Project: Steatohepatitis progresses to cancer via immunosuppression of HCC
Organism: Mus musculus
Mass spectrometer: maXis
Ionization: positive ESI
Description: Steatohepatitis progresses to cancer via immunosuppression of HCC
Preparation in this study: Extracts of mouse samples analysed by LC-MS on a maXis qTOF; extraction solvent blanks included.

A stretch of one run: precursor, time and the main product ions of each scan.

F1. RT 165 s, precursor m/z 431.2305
peak_mz & rel_int \\
86.097 & 65 \\
110.069 & 12 \\
116.071 & 33 \\
120.079 & 39 \\
132.102 & 14 \\
136.075 & 17 \\
141.100 & 46 \\
143.115 & 23 \\
159.094 & 14 \\
169.095 & 43 \\
171.112 & 18 \\
175.118 & 17 \\
183.150 & 17 \\
185.162 & 19 \\
187.088 & 12 \\
197.129 & 12 \\
199.175 & 12 \\
201.116 & 11 \\
203.084 & 16 \\
217.132 & 16 \\
217.153 & 16 \\
229.153 & 25 \\
245.128 & 24 \\
261.145 & 21 \\
263.139 & 35 \\
300.156 & 16 \\
316.166 & 42 \\
318.180 & 11 \\
325.195 & 11 \\
412.183 & 15 \\
413.242 & 14 \\
428.733 & 11 \\
429.227 & 18 \\
429.277 & 20 \\
429.302 & 23 \\
431.231 & 100 \\

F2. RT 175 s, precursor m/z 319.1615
peak_mz & rel_int \\
84.078 & 8 \\
86.096 & 9 \\
98.066 & 5 \\
99.051 & 4 \\
110.070 & 8 \\
120.083 & 11 \\
122.072 & 4 \\
130.063 & 6 \\
130.088 & 5 \\
136.071 & 5 \\
143.118 & 5 \\
147.116 & 5 \\
195.087 & 4 \\
196.097 & 5 \\
201.117 & 6 \\
204.096 & 5 \\
212.147 & 6 \\
213.117 & 5 \\
222.107 & 10 \\
223.105 & 5 \\
223.157 & 4 \\
246.132 & 7 \\
250.095 & 4 \\
252.177 & 4 \\
271.108 & 4 \\
272.166 & 4 \\
274.134 & 5 \\
276.122 & 4 \\
278.087 & 4 \\
291.164 & 7 \\
298.175 & 4 \\
300.185 & 4 \\
300.670 & 4 \\
301.149 & 10 \\
317.191 & 7 \\
319.161 & 100 \\

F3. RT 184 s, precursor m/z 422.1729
peak_mz & rel_int \\
84.043 & 5 \\
86.097 & 29 \\
102.056 & 5 \\
110.068 & 8 \\
113.060 & 5 \\
116.073 & 6 \\
117.076 & 6 \\
120.077 & 11 \\
122.058 & 8 \\
129.101 & 15 \\
136.074 & 10 \\
138.070 & 5 \\
138.090 & 7 \\
143.123 & 5 \\
172.074 & 5 \\
179.090 & 6 \\
180.100 & 92 \\
184.107 & 4 \\
187.103 & 6 \\
196.136 & 9 \\
201.132 & 5 \\
215.109 & 6 \\
243.091 & 5 \\
258.147 & 5 \\
273.173 & 4 \\
301.152 & 100 \\
302.159 & 18 \\
303.159 & 5 \\
310.170 & 5 \\
318.215 & 5 \\
342.682 & 8 \\
366.699 & 5 \\
377.154 & 6 \\
414.206 & 5 \\
416.213 & 5 \\
420.231 & 8 \\

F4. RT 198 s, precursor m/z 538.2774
peak_mz & rel_int \\
86.097 & 51 \\
103.055 & 16 \\
115.054 & 15 \\
120.081 & 48 \\
124.072 & 17 \\
136.076 & 37 \\
147.112 & 20 \\
155.079 & 20 \\
159.091 & 23 \\
171.077 & 18 \\
173.130 & 22 \\
175.118 & 28 \\
199.177 & 17 \\
200.141 & 32 \\
201.085 & 56 \\
201.122 & 31 \\
209.126 & 18 \\
213.122 & 37 \\
213.161 & 16 \\
214.115 & 18 \\
215.137 & 39 \\
263.135 & 18 \\
288.201 & 30 \\
411.227 & 18 \\
438.229 & 24 \\
508.277 & 17 \\
517.262 & 20 \\
524.267 & 16 \\
529.639 & 18 \\
530.300 & 26 \\
535.643 & 21 \\
535.799 & 20 \\
535.985 & 20 \\
536.255 & 19 \\
536.319 & 20 \\
538.280 & 100 \\

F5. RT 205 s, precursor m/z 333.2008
peak_mz & rel_int \\
120.051 & 13 \\
123.117 & 17 \\
130.064 & 72 \\
131.073 & 14 \\
144.079 & 26 \\
144.119 & 14 \\
161.098 & 13 \\
169.099 & 15 \\
170.072 & 16 \\
171.079 & 14 \\
173.134 & 19 \\
183.115 & 18 \\
193.099 & 13 \\
193.122 & 17 \\
199.177 & 13 \\
202.086 & 12 \\
205.093 & 13 \\
214.166 & 13 \\
217.073 & 14 \\
217.105 & 17 \\
221.131 & 19 \\
223.144 & 22 \\
225.090 & 13 \\
226.158 & 15 \\
227.152 & 13 \\
236.124 & 100 \\
260.170 & 13 \\
269.121 & 15 \\
285.175 & 17 \\
290.120 & 17 \\
295.166 & 17 \\
300.177 & 13 \\
304.854 & 13 \\
314.214 & 14 \\
315.186 & 34 \\
331.201 & 16 \\

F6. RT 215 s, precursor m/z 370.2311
peak_mz & rel_int \\
86.099 & 14 \\
112.090 & 10 \\
131.087 & 16 \\
144.080 & 37 \\
159.100 & 11 \\
160.014 & 10 \\
160.092 & 10 \\
161.104 & 34 \\
167.081 & 11 \\
168.099 & 11 \\
171.120 & 12 \\
183.149 & 11 \\
211.147 & 14 \\
213.159 & 13 \\
215.137 & 100 \\
216.142 & 14 \\
259.176 & 16 \\
271.204 & 16 \\
274.193 & 22 \\
275.147 & 10 \\
311.205 & 12 \\
316.196 & 14 \\
327.231 & 11 \\
344.219 & 12 \\
351.215 & 18 \\
351.244 & 10 \\
353.245 & 63 \\
354.191 & 12 \\
354.241 & 13 \\
356.229 & 11 \\
357.140 & 13 \\
358.143 & 14 \\
363.163 & 10 \\
368.171 & 26 \\
368.217 & 24 \\
370.229 & 22 \\

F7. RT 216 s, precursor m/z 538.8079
peak_mz & rel_int \\
86.098 & 63 \\
120.078 & 12 \\
129.101 & 9 \\
130.084 & 16 \\
133.101 & 11 \\
136.074 & 8 \\
147.112 & 18 \\
150.056 & 11 \\
159.086 & 11 \\
173.127 & 25 \\
183.113 & 19 \\
199.179 & 8 \\
201.124 & 47 \\
207.111 & 10 \\
227.174 & 10 \\
229.153 & 14 \\
235.143 & 9 \\
254.152 & 8 \\
256.141 & 13 \\
260.192 & 20 \\
272.164 & 10 \\
284.135 & 16 \\
295.168 & 8 \\
322.132 & 8 \\
326.207 & 9 \\
405.210 & 10 \\
428.737 & 9 \\
445.237 & 8 \\
471.345 & 9 \\
487.304 & 8 \\
519.380 & 22 \\
520.367 & 9 \\
530.317 & 10 \\
536.427 & 8 \\
536.793 & 7 \\
538.808 & 100 \\

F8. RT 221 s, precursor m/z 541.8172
peak_mz & rel_int \\
86.098 & 52 \\
120.082 & 15 \\
125.070 & 14 \\
129.102 & 14 \\
136.075 & 21 \\
144.062 & 8 \\
147.112 & 13 \\
148.111 & 7 \\
159.089 & 23 \\
199.108 & 10 \\
199.180 & 21 \\
201.122 & 13 \\
209.131 & 8 \\
227.173 & 14 \\
229.119 & 8 \\
229.155 & 14 \\
260.191 & 15 \\
284.139 & 8 \\
296.143 & 9 \\
314.139 & 10 \\
363.192 & 8 \\
413.250 & 7 \\
415.210 & 9 \\
428.731 & 100 \\
429.231 & 22 \\
429.733 & 7 \\
479.284 & 7 \\
486.298 & 20 \\
487.294 & 9 \\
538.808 & 17 \\
539.304 & 23 \\
539.401 & 13 \\
539.797 & 9 \\
539.816 & 8 \\
540.305 & 9 \\
541.813 & 54 \\

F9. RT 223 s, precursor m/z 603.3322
peak_mz & rel_int \\
86.098 & 33 \\
110.071 & 12 \\
120.082 & 22 \\
136.075 & 11 \\
159.091 & 37 \\
160.092 & 15 \\
173.091 & 11 \\
173.125 & 13 \\
183.141 & 13 \\
185.165 & 20 \\
199.178 & 22 \\
200.187 & 11 \\
215.137 & 29 \\
217.095 & 10 \\
217.128 & 15 \\
225.131 & 10 \\
226.155 & 15 \\
227.176 & 23 \\
229.116 & 15 \\
229.146 & 13 \\
244.165 & 43 \\
245.166 & 17 \\
263.141 & 16 \\
285.086 & 12 \\
327.150 & 15 \\
342.206 & 15 \\
356.164 & 13 \\
360.152 & 17 \\
460.182 & 20 \\
549.292 & 12 \\
589.297 & 10 \\
600.371 & 11 \\
600.680 & 11 \\
601.350 & 18 \\
601.807 & 19 \\
603.333 & 100 \\

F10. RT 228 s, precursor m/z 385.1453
peak_mz & rel_int \\
100.084 & 8 \\
116.070 & 17 \\
120.079 & 8 \\
123.084 & 8 \\
129.066 & 9 \\
135.084 & 8 \\
147.115 & 18 \\
157.130 & 8 \\
159.115 & 9 \\
167.111 & 13 \\
179.089 & 11 \\
181.049 & 11 \\
182.157 & 8 \\
200.148 & 9 \\
211.092 & 8 \\
214.145 & 9 \\
220.115 & 9 \\
223.091 & 10 \\
227.178 & 9 \\
251.148 & 11 \\
273.155 & 22 \\
281.105 & 11 \\
299.105 & 35 \\
301.155 & 29 \\
302.160 & 18 \\
305.216 & 17 \\
331.170 & 14 \\
333.194 & 11 \\
345.154 & 15 \\
368.218 & 8 \\
369.198 & 9 \\
369.251 & 19 \\
377.719 & 9 \\
383.143 & 9 \\
383.217 & 15 \\
385.145 & 100 \\

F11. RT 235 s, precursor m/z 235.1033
peak_mz & rel_int \\
131.979 & 18 \\
141.072 & 21 \\
146.047 & 14 \\
147.057 & 15 \\
151.054 & 15 \\
153.054 & 15 \\
160.046 & 14 \\
163.077 & 32 \\
172.082 & 81 \\
172.214 & 18 \\
173.085 & 15 \\
175.030 & 19 \\
179.085 & 20 \\
180.075 & 14 \\
181.088 & 46 \\
182.109 & 17 \\
183.115 & 17 \\
185.070 & 29 \\
187.113 & 17 \\
190.090 & 15 \\
192.080 & 24 \\
193.100 & 16 \\
194.081 & 63 \\
195.084 & 15 \\
203.081 & 100 \\
204.103 & 15 \\
205.759 & 17 \\
211.147 & 28 \\
212.111 & 16 \\
213.126 & 19 \\
215.093 & 51 \\
217.106 & 23 \\
221.093 & 15 \\
222.135 & 16 \\
225.127 & 18 \\
235.103 & 25 \\

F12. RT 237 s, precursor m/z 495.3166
peak_mz & rel_int \\
84.080 & 4 \\
86.100 & 9 \\
88.038 & 6 \\
98.062 & 4 \\
106.053 & 7 \\
113.063 & 4 \\
120.082 & 9 \\
124.999 & 5 \\
136.073 & 6 \\
147.114 & 5 \\
159.089 & 9 \\
184.073 & 31 \\
184.132 & 7 \\
213.121 & 100 \\
214.125 & 5 \\
231.110 & 5 \\
241.150 & 5 \\
257.191 & 4 \\
273.142 & 5 \\
283.196 & 8 \\
293.192 & 8 \\
305.152 & 5 \\
309.143 & 5 \\
312.188 & 23 \\
319.239 & 7 \\
326.217 & 5 \\
328.275 & 4 \\
343.158 & 6 \\
363.219 & 5 \\
380.250 & 4 \\
402.220 & 4 \\
445.285 & 4 \\
447.257 & 5 \\
475.249 & 4 \\
480.277 & 8 \\
493.278 & 5 \\

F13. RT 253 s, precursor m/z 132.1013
peak_mz & rel_int \\
86.083 & 16 \\
86.097 & 55 \\
87.101 & 14 \\
88.014 & 5 \\
105.069 & 10 \\
114.953 & 9 \\
132.103 & 100 \\

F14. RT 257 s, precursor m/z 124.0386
peak_mz & rel_int \\
123.054 & 12 \\
124.039 & 100 \\
124.083 & 22 \\

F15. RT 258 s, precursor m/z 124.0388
peak_mz & rel_int \\
123.116 & 4 \\
124.038 & 100 \\
124.092 & 16 \\

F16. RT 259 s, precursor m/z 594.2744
peak_mz & rel_int \\
122.070 & 18 \\
136.076 & 15 \\
145.104 & 15 \\
189.094 & 15 \\
195.919 & 13 \\
211.125 & 13 \\
213.166 & 11 \\
219.115 & 12 \\
225.117 & 12 \\
225.161 & 13 \\
227.180 & 13 \\
228.148 & 14 \\
246.123 & 12 \\
250.089 & 11 \\
303.175 & 11 \\
319.236 & 17 \\
337.249 & 30 \\
338.248 & 17 \\
343.165 & 39 \\
365.199 & 12 \\
409.205 & 12 \\
460.199 & 11 \\
460.289 & 100 \\
461.286 & 25 \\
478.293 & 64 \\
479.300 & 29 \\
496.310 & 44 \\
497.313 & 24 \\
506.102 & 12 \\
514.323 & 39 \\
517.215 & 14 \\
540.289 & 13 \\
562.354 & 12 \\
579.313 & 11 \\
591.316 & 22 \\
592.304 & 35 \\

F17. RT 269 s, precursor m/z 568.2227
peak_mz & rel_int \\
102.071 & 2 \\
355.257 & 3 \\
356.258 & 2 \\
373.274 & 4 \\
391.201 & 3 \\
391.273 & 2 \\
393.209 & 21 \\
394.212 & 2 \\
409.204 & 6 \\
411.219 & 45 \\
412.223 & 12 \\
413.271 & 2 \\
415.209 & 2 \\
428.220 & 2 \\
429.229 & 30 \\
430.238 & 8 \\
445.223 & 7 \\
447.239 & 25 \\
448.247 & 5 \\
449.246 & 2 \\
465.247 & 10 \\
491.176 & 3 \\
509.186 & 8 \\
510.186 & 3 \\
525.182 & 2 \\
527.197 & 43 \\
528.210 & 7 \\
529.197 & 3 \\
543.198 & 10 \\
544.194 & 5 \\
545.209 & 100 \\
546.211 & 18 \\
547.213 & 9 \\
563.217 & 4 \\
565.394 & 4 \\
568.216 & 2 \\

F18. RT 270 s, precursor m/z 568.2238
peak_mz & rel_int \\
136.921 & 2 \\
145.102 & 3 \\
146.102 & 4 \\
185.132 & 4 \\
355.262 & 10 \\
373.266 & 4 \\
374.279 & 2 \\
391.281 & 3 \\
393.210 & 18 \\
394.211 & 6 \\
411.221 & 44 \\
412.219 & 14 \\
413.223 & 4 \\
427.205 & 3 \\
429.228 & 23 \\
430.231 & 9 \\
431.225 & 3 \\
445.227 & 2 \\
447.240 & 21 \\
448.127 & 2 \\
448.242 & 9 \\
464.246 & 3 \\
465.252 & 8 \\
491.173 & 5 \\
509.192 & 7 \\
510.193 & 3 \\
527.197 & 51 \\
528.201 & 11 \\
529.196 & 9 \\
543.193 & 3 \\
545.148 & 5 \\
545.209 & 100 \\
546.212 & 16 \\
547.207 & 5 \\
550.205 & 3 \\
565.387 & 2 \\

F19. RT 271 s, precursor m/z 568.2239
peak_mz & rel_int \\
138.949 & 2 \\
147.116 & 2 \\
181.101 & 3 \\
187.148 & 2 \\
215.140 & 3 \\
355.262 & 10 \\
357.170 & 5 \\
373.265 & 8 \\
391.202 & 4 \\
391.292 & 3 \\
393.208 & 26 \\
394.210 & 9 \\
411.220 & 64 \\
412.221 & 11 \\
427.215 & 5 \\
429.231 & 36 \\
430.234 & 12 \\
447.238 & 14 \\
448.242 & 9 \\
449.238 & 2 \\
465.250 & 2 \\
466.264 & 4 \\
491.174 & 9 \\
492.172 & 3 \\
509.140 & 3 \\
509.185 & 10 \\
510.186 & 4 \\
527.199 & 64 \\
528.203 & 17 \\
529.208 & 4 \\
543.183 & 3 \\
545.208 & 100 \\
546.214 & 29 \\
547.211 & 9 \\
548.221 & 3 \\
551.234 & 3 \\

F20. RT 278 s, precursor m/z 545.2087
peak_mz & rel_int \\
81.074 & 10 \\
131.046 & 8 \\
159.119 & 8 \\
173.130 & 9 \\
193.099 & 7 \\
198.135 & 9 \\
213.154 & 10 \\
214.087 & 7 \\
245.157 & 12 \\
253.144 & 10 \\
275.115 & 9 \\
355.261 & 40 \\
356.266 & 10 \\
360.260 & 10 \\
364.171 & 8 \\
373.272 & 23 \\
409.185 & 12 \\
411.222 & 33 \\
411.288 & 33 \\
412.215 & 8 \\
412.294 & 8 \\
427.189 & 10 \\
429.231 & 26 \\
429.301 & 100 \\
430.300 & 26 \\
447.241 & 17 \\
451.306 & 10 \\
506.301 & 8 \\
509.209 & 10 \\
511.227 & 8 \\
513.213 & 8 \\
527.202 & 48 \\
528.203 & 9 \\
542.359 & 12 \\
543.129 & 8 \\
545.208 & 70 \\

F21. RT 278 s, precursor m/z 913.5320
peak_mz & rel_int \\
277.215 & 7 \\
315.218 & 7 \\
317.228 & 10 \\
335.234 & 12 \\
336.237 & 9 \\
353.247 & 63 \\
354.254 & 21 \\
355.264 & 79 \\
356.267 & 9 \\
369.240 & 21 \\
371.255 & 100 \\
372.251 & 12 \\
373.273 & 94 \\
374.272 & 22 \\
388.264 & 9 \\
389.268 & 76 \\
390.272 & 17 \\
391.282 & 7 \\
405.262 & 22 \\
407.275 & 15 \\
408.304 & 20 \\
409.276 & 9 \\
413.265 & 41 \\
423.271 & 17 \\
425.288 & 59 \\
427.266 & 10 \\
427.294 & 12 \\
429.283 & 7 \\
506.266 & 9 \\
507.290 & 8 \\
789.978 & 9 \\
813.550 & 7 \\
815.565 & 37 \\
816.577 & 29 \\
833.574 & 16 \\
913.542 & 34 \\

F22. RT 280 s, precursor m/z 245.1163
peak_mz & rel_int \\
107.048 & 26 \\
121.063 & 13 \\
137.057 & 14 \\
138.067 & 19 \\
151.074 & 64 \\
152.079 & 12 \\
171.107 & 11 \\
175.137 & 16 \\
180.173 & 17 \\
194.063 & 25 \\
201.145 & 9 \\
204.088 & 17 \\
211.067 & 10 \\
226.176 & 100 \\
227.140 & 16 \\
231.153 & 15 \\

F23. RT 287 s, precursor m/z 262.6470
peak_mz & rel_int \\
84.083 & 19 \\
120.071 & 14 \\
139.000 & 18 \\
157.019 & 29 \\
161.065 & 22 \\
164.067 & 19 \\
169.084 & 15 \\
178.072 & 22 \\
203.105 & 16 \\
206.111 & 14 \\
207.061 & 19 \\
211.072 & 22 \\
213.087 & 19 \\
215.117 & 27 \\
217.156 & 20 \\
219.017 & 17 \\
224.125 & 32 \\
230.176 & 14 \\
233.128 & 100 \\
233.249 & 20 \\
235.125 & 16 \\
242.123 & 24 \\
242.875 & 15 \\
250.135 & 17 \\
251.144 & 94 \\
254.133 & 24 \\
257.103 & 14 \\
260.145 & 36 \\
261.102 & 23 \\

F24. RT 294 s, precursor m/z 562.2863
peak_mz & rel_int \\
75.027 & 13 \\
86.098 & 32 \\
92.055 & 7 \\
119.086 & 7 \\
161.126 & 7 \\
174.092 & 9 \\
185.126 & 9 \\
199.144 & 11 \\
201.120 & 13 \\
209.131 & 13 \\
213.163 & 11 \\
225.165 & 8 \\
227.141 & 12 \\
227.172 & 8 \\
229.117 & 8 \\
241.159 & 7 \\
319.239 & 12 \\
337.255 & 23 \\
338.252 & 8 \\
413.302 & 9 \\
428.300 & 100 \\
429.303 & 46 \\
430.286 & 8 \\
446.309 & 80 \\
447.316 & 10 \\
464.318 & 77 \\
465.325 & 14 \\
482.333 & 72 \\
483.331 & 18 \\
484.346 & 7 \\
518.291 & 7 \\
559.814 & 10 \\
560.060 & 52 \\
560.310 & 37 \\
560.561 & 20 \\
562.291 & 9 \\

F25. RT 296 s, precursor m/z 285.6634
peak_mz & rel_int \\
97.992 & 10 \\
116.993 & 8 \\
128.061 & 9 \\
130.084 & 16 \\
157.074 & 9 \\
159.121 & 11 \\
165.090 & 12 \\
169.104 & 9 \\
171.085 & 11 \\
184.928 & 8 \\
185.129 & 12 \\
189.165 & 8 \\
196.080 & 8 \\
199.098 & 10 \\
200.114 & 11 \\
206.113 & 20 \\
212.162 & 8 \\
213.057 & 9 \\
215.119 & 53 \\
217.114 & 11 \\
224.124 & 100 \\
225.127 & 9 \\
233.132 & 76 \\
241.194 & 13 \\
242.133 & 51 \\
245.144 & 13 \\
249.188 & 9 \\
251.137 & 69 \\
254.145 & 11 \\
255.131 & 12 \\
260.146 & 43 \\
261.147 & 10 \\
263.146 & 9 \\
272.156 & 79 \\
274.161 & 11 \\
283.158 & 10 \\

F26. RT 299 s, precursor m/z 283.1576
peak_mz & rel_int \\
81.071 & 21 \\
95.086 & 8 \\
97.970 & 9 \\
119.090 & 11 \\
136.044 & 11 \\
157.102 & 12 \\
161.028 & 9 \\
164.075 & 9 \\
165.071 & 10 \\
175.068 & 9 \\
177.025 & 11 \\
183.084 & 16 \\
196.085 & 9 \\
199.065 & 10 \\
201.834 & 9 \\
205.096 & 9 \\
206.109 & 25 \\
209.101 & 10 \\
215.116 & 50 \\
224.123 & 83 \\
224.841 & 9 \\
229.103 & 9 \\
233.130 & 66 \\
242.133 & 59 \\
244.827 & 13 \\
245.137 & 9 \\
251.137 & 76 \\
260.143 & 100 \\
263.163 & 25 \\
269.112 & 9 \\
269.188 & 13 \\
271.120 & 15 \\
272.160 & 11 \\
273.221 & 13 \\
274.158 & 13 \\
283.160 & 26 \\

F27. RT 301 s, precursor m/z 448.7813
peak_mz & rel_int \\
135.115 & 22 \\
145.102 & 13 \\
151.119 & 12 \\
157.099 & 13 \\
161.126 & 12 \\
173.136 & 19 \\
179.141 & 12 \\
183.118 & 24 \\
213.139 & 12 \\
215.074 & 13 \\
293.202 & 13 \\
355.264 & 42 \\
356.259 & 13 \\
356.282 & 14 \\
367.182 & 14 \\
373.275 & 100 \\
374.275 & 13 \\
383.258 & 12 \\
391.284 & 23 \\
393.199 & 20 \\
401.247 & 14 \\
410.258 & 65 \\
410.754 & 19 \\
411.257 & 21 \\
412.239 & 16 \\
413.304 & 17 \\
414.336 & 23 \\
419.269 & 41 \\
428.269 & 23 \\
429.237 & 58 \\
437.275 & 22 \\
437.774 & 17 \\
446.262 & 28 \\
446.300 & 13 \\
446.781 & 13 \\
447.241 & 41 \\

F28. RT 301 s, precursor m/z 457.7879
peak_mz & rel_int \\
84.874 & 11 \\
117.121 & 11 \\
151.113 & 11 \\
159.117 & 14 \\
162.023 & 13 \\
187.110 & 12 \\
202.123 & 12 \\
202.167 & 11 \\
211.128 & 11 \\
230.160 & 12 \\
257.156 & 13 \\
258.078 & 10 \\
298.218 & 15 \\
307.194 & 11 \\
311.252 & 11 \\
334.235 & 13 \\
346.706 & 10 \\
349.202 & 12 \\
355.256 & 26 \\
359.220 & 12 \\
362.232 & 100 \\
363.232 & 21 \\
373.294 & 13 \\
397.223 & 10 \\
407.243 & 12 \\
410.231 & 13 \\
411.228 & 16 \\
414.199 & 11 \\
418.473 & 13 \\
427.759 & 11 \\
429.236 & 11 \\
437.265 & 12 \\
438.732 & 12 \\
447.242 & 12 \\
455.352 & 14 \\
456.240 & 84 \\

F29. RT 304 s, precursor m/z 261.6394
peak_mz & rel_int \\
95.087 & 5 \\
109.099 & 4 \\
119.086 & 5 \\
135.067 & 5 \\
138.070 & 5 \\
155.083 & 6 \\
157.076 & 6 \\
166.079 & 7 \\
167.038 & 4 \\
169.068 & 4 \\
173.131 & 5 \\
179.086 & 5 \\
184.089 & 7 \\
189.048 & 5 \\
193.099 & 7 \\
195.050 & 7 \\
199.105 & 5 \\
201.041 & 6 \\
205.103 & 9 \\
207.055 & 5 \\
214.108 & 11 \\
217.073 & 10 \\
218.120 & 6 \\
219.115 & 6 \\
222.850 & 7 \\
223.113 & 35 \\
229.092 & 6 \\
232.121 & 83 \\
233.122 & 5 \\
235.121 & 7 \\
241.127 & 100 \\
250.131 & 45 \\
250.802 & 7 \\
253.130 & 5 \\
253.187 & 8 \\
259.136 & 6 \\

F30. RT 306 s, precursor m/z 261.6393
peak_mz & rel_int \\
81.070 & 10 \\
97.058 & 8 \\
131.081 & 11 \\
150.066 & 8 \\
151.047 & 11 \\
158.022 & 9 \\
159.112 & 14 \\
165.092 & 8 \\
176.073 & 9 \\
177.086 & 8 \\
179.038 & 8 \\
182.079 & 18 \\
186.082 & 10 \\
190.044 & 12 \\
190.095 & 12 \\
191.062 & 10 \\
192.118 & 8 \\
199.111 & 11 \\
209.103 & 11 \\
211.149 & 9 \\
214.111 & 42 \\
216.192 & 12 \\
219.125 & 9 \\
223.117 & 21 \\
229.153 & 11 \\
231.110 & 11 \\
232.122 & 63 \\
232.808 & 10 \\
233.126 & 17 \\
239.058 & 10 \\
240.179 & 10 \\
241.126 & 100 \\
250.109 & 18 \\
250.132 & 40 \\
253.080 & 8 \\
257.086 & 11 \\

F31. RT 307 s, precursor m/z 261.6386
peak_mz & rel_int \\
86.102 & 5 \\
90.020 & 6 \\
110.070 & 6 \\
115.055 & 7 \\
121.069 & 6 \\
145.100 & 11 \\
157.089 & 6 \\
159.075 & 6 \\
169.092 & 5 \\
183.094 & 7 \\
186.097 & 8 \\
191.086 & 11 \\
192.116 & 7 \\
193.045 & 6 \\
193.077 & 6 \\
198.044 & 5 \\
199.070 & 9 \\
200.112 & 7 \\
202.166 & 5 \\
205.101 & 10 \\
213.107 & 5 \\
214.109 & 19 \\
219.127 & 6 \\
220.108 & 6 \\
223.116 & 47 \\
232.120 & 77 \\
237.101 & 6 \\
238.878 & 5 \\
241.082 & 7 \\
241.124 & 100 \\
242.302 & 5 \\
245.224 & 7 \\
250.130 & 29 \\
250.888 & 6 \\
254.192 & 5 \\
258.114 & 7 \\

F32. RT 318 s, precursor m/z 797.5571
peak_mz & rel_int \\
159.116 & 5 \\
169.105 & 3 \\
197.131 & 7 \\
211.153 & 4 \\
227.185 & 4 \\
245.154 & 7 \\
251.175 & 4 \\
252.188 & 6 \\
259.180 & 3 \\
288.206 & 4 \\
297.188 & 5 \\
309.204 & 3 \\
316.183 & 4 \\
335.237 & 4 \\
337.251 & 4 \\
338.256 & 3 \\
353.242 & 47 \\
354.247 & 17 \\
355.260 & 16 \\
356.263 & 3 \\
371.190 & 4 \\
371.255 & 100 \\
372.258 & 28 \\
373.270 & 22 \\
374.276 & 7 \\
387.266 & 3 \\
389.184 & 3 \\
389.268 & 69 \\
390.267 & 11 \\
391.206 & 5 \\
391.282 & 13 \\
393.265 & 5 \\
399.150 & 4 \\
401.219 & 5 \\
429.255 & 7 \\
797.561 & 5 \\

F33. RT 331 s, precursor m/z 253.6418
peak_mz & rel_int \\
110.071 & 11 \\
124.159 & 17 \\
137.060 & 12 \\
139.108 & 12 \\
144.088 & 18 \\
157.057 & 12 \\
164.023 & 20 \\
169.046 & 19 \\
170.079 & 17 \\
173.130 & 20 \\
180.992 & 13 \\
181.089 & 16 \\
181.138 & 11 \\
185.003 & 11 \\
187.105 & 16 \\
193.117 & 12 \\
203.049 & 13 \\
203.100 & 14 \\
207.054 & 12 \\
214.840 & 16 \\
215.117 & 24 \\
223.069 & 12 \\
223.107 & 14 \\
224.121 & 100 \\
229.066 & 13 \\
233.130 & 36 \\
239.172 & 13 \\
241.128 & 14 \\
242.139 & 42 \\
251.139 & 54 \\

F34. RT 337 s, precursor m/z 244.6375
peak_mz & rel_int \\
81.070 & 7 \\
107.086 & 5 \\
129.957 & 4 \\
132.032 & 3 \\
137.031 & 3 \\
156.064 & 6 \\
170.074 & 8 \\
172.123 & 3 \\
174.097 & 4 \\
183.082 & 11 \\
185.141 & 4 \\
186.095 & 3 \\
188.095 & 6 \\
190.094 & 6 \\
197.108 & 5 \\
198.085 & 4 \\
204.058 & 4 \\
206.116 & 11 \\
213.059 & 5 \\
215.120 & 10 \\
216.123 & 4 \\
217.077 & 4 \\
224.125 & 56 \\
225.128 & 4 \\
225.171 & 3 \\
230.288 & 4 \\
233.087 & 5 \\
233.129 & 70 \\
236.107 & 3 \\
238.087 & 4 \\
242.134 & 100 \\
242.199 & 3 \\

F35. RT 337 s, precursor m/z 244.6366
peak_mz & rel_int \\
91.056 & 4 \\
93.073 & 7 \\
131.086 & 9 \\
143.088 & 5 \\
157.075 & 6 \\
159.119 & 8 \\
161.072 & 5 \\
164.082 & 7 \\
170.077 & 8 \\
171.109 & 4 \\
172.122 & 5 \\
173.134 & 6 \\
176.076 & 4 \\
179.081 & 4 \\
184.094 & 5 \\
185.045 & 5 \\
189.098 & 6 \\
191.097 & 10 \\
193.099 & 5 \\
194.093 & 5 \\
197.103 & 4 \\
199.154 & 5 \\
201.062 & 5 \\
201.105 & 4 \\
203.064 & 5 \\
211.117 & 6 \\
215.116 & 15 \\
221.220 & 5 \\
224.123 & 42 \\
225.066 & 5 \\
225.129 & 6 \\
233.099 & 7 \\
233.130 & 100 \\
233.866 & 5 \\
242.132 & 74 \\
243.089 & 5 \\

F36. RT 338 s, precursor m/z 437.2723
peak_mz & rel_int \\
125.097 & 14 \\
159.114 & 11 \\
177.996 & 14 \\
187.105 & 11 \\
193.124 & 11 \\
199.145 & 13 \\
204.178 & 13 \\
211.081 & 12 \\
237.133 & 11 \\
238.068 & 11 \\
239.180 & 17 \\
240.197 & 11 \\
254.086 & 11 \\
282.225 & 13 \\
285.251 & 13 \\
306.100 & 19 \\
319.230 & 11 \\
335.191 & 20 \\
335.224 & 18 \\
336.186 & 18 \\
353.195 & 18 \\
355.263 & 100 \\
356.267 & 52 \\
365.199 & 13 \\
373.262 & 27 \\
385.288 & 13 \\
389.181 & 11 \\
391.226 & 29 \\
407.156 & 14 \\
409.186 & 29 \\
409.254 & 13 \\
410.195 & 20 \\
419.234 & 13 \\
425.827 & 12 \\
427.187 & 16 \\
435.279 & 16 \\

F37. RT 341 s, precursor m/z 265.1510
peak_mz & rel_int \\
81.072 & 9 \\
85.107 & 4 \\
109.108 & 5 \\
145.104 & 4 \\
149.132 & 4 \\
157.116 & 3 \\
170.074 & 7 \\
172.034 & 4 \\
172.086 & 3 \\
177.085 & 5 \\
182.977 & 4 \\
183.034 & 3 \\
191.098 & 3 \\
196.106 & 3 \\
206.114 & 10 \\
209.062 & 4 \\
215.118 & 15 \\
216.088 & 3 \\
217.121 & 4 \\
224.126 & 35 \\
229.035 & 3 \\
233.128 & 43 \\
234.133 & 6 \\
238.811 & 4 \\
240.033 & 3 \\
242.077 & 3 \\
242.134 & 100 \\
243.134 & 5 \\
244.859 & 4 \\
245.137 & 6 \\
245.300 & 4 \\
246.021 & 4 \\
251.146 & 3 \\
254.142 & 8 \\
255.106 & 5 \\

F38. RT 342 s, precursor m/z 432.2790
peak_mz & rel_int \\
107.086 & 8 \\
123.119 & 10 \\
137.046 & 5 \\
145.082 & 8 \\
147.116 & 5 \\
159.117 & 5 \\
165.074 & 5 \\
166.077 & 8 \\
179.100 & 4 \\
197.121 & 5 \\
199.146 & 6 \\
202.162 & 5 \\
223.171 & 5 \\
227.177 & 6 \\
231.016 & 5 \\
239.163 & 7 \\
254.206 & 6 \\
259.162 & 8 \\
299.175 & 5 \\
300.865 & 5 \\
354.247 & 6 \\
355.254 & 5 \\
356.267 & 14 \\
357.277 & 8 \\
371.253 & 5 \\
395.288 & 10 \\
396.299 & 6 \\
397.294 & 5 \\
400.321 & 7 \\
403.260 & 5 \\
413.302 & 42 \\
414.307 & 15 \\
415.311 & 14 \\
430.280 & 6 \\
430.321 & 6 \\
432.274 & 100 \\

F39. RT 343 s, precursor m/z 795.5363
peak_mz & rel_int \\
145.104 & 1 \\
155.085 & 2 \\
185.131 & 1 \\
195.113 & 1 \\
199.146 & 1 \\
209.127 & 1 \\
211.148 & 1 \\
213.126 & 2 \\
215.144 & 1 \\
227.140 & 2 \\
242.158 & 1 \\
261.183 & 1 \\
301.208 & 1 \\
311.199 & 7 \\
312.197 & 2 \\
319.232 & 2 \\
334.222 & 1 \\
351.228 & 3 \\
355.257 & 5 \\
356.263 & 2 \\
369.241 & 30 \\
370.245 & 7 \\
371.247 & 2 \\
373.267 & 5 \\
383.263 & 1 \\
387.142 & 2 \\
387.250 & 100 \\
388.253 & 34 \\
389.256 & 5 \\
391.203 & 2 \\
391.277 & 2 \\
409.233 & 16 \\
409.309 & 1 \\
410.238 & 5 \\
426.322 & 1 \\
793.474 & 1 \\

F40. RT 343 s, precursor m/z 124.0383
peak_mz & rel_int \\
74.944 & 6 \\
124.038 & 100 \\
